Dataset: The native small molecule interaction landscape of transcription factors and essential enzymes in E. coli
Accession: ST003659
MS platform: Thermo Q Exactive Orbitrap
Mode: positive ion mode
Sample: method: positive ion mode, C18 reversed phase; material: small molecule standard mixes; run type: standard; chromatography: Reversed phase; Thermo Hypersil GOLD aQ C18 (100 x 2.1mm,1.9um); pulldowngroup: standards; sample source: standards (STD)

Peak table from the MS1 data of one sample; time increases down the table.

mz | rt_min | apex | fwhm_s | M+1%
416.197 | 4.25 | 9.1e4 | 4 | -
267.158 | 4.25 | 9.0e4 | 7 | -
471.064 | 4.25 | 7.2e4 | 4 | -
429.192 | 4.25 | 6.7e4 | 4 | -
387.134 | 4.25 | 6.1e4 | 4 | -
273.206 | 4.25 | 4.6e4 | 8 | -
341.196 | 4.25 | 4.6e4 | 8 | -
163.148 | 4.25 | 4.1e4 | 142 | -
313.237 | 4.25 | 4.1e4 | 66 | -
258.207 | 4.25 | 4.0e4 | 7 | -
294.153 | 4.25 | 3.4e4 | 7 | -
304.191 | 4.25 | 3.2e4 | 11 | -
258.973 | 4.25 | 3.0e4 | 42 | -
242.285 | 4.25 | 2.9e4 | 4 | -
320.295 | 4.25 | 2.0e4 | 9 | -
173.133 | 4.25 | 1.9e4 | 11 | -
252.124 | 4.27 | 1.2e5 | 6 | -
269.212 | 4.27 | 1.1e5 | 9 | -
287.162 | 4.27 | 1.0e5 | 6 | -
210.157 | 4.27 | 2.5e4 | 6 | -
294.243 | 4.27 | 2.2e4 | 13 | -
195.066 | 4.27 | 1.9e4 | 7 | -
207.138 | 4.29 | 1.9e5 | 7 | 15
241.108 | 4.29 | 5.7e4 | 6 | -
172.170 | 4.29 | 4.8e4 | 6 | -
273.149 | 4.29 | 2.1e4 | 11 | -
319.153 | 4.29 | 2.0e4 | 6 | -
383.243 | 4.29 | 1.7e4 | 6 | -
253.180 | 4.31 | 1.5e5 | 7 | -
239.162 | 4.31 | 1.4e5 | 8 | -
437.195 | 4.31 | 1.3e5 | 6 | -
432.239 | 4.31 | 9.1e4 | 6 | -
460.270 | 4.31 | 8.0e4 | 6 | -
197.118 | 4.31 | 5.5e4 | 12 | -
193.159 | 4.31 | 5.0e4 | 62 | -
318.170 | 4.31 | 5.0e4 | 4 | -
441.209 | 4.31 | 4.4e4 | 6 | -
280.189 | 4.31 | 3.5e4 | 7 | -
337.105 | 4.31 | 2.7e4 | 6 | -
249.149 | 4.31 | 2.6e4 | 29 | -
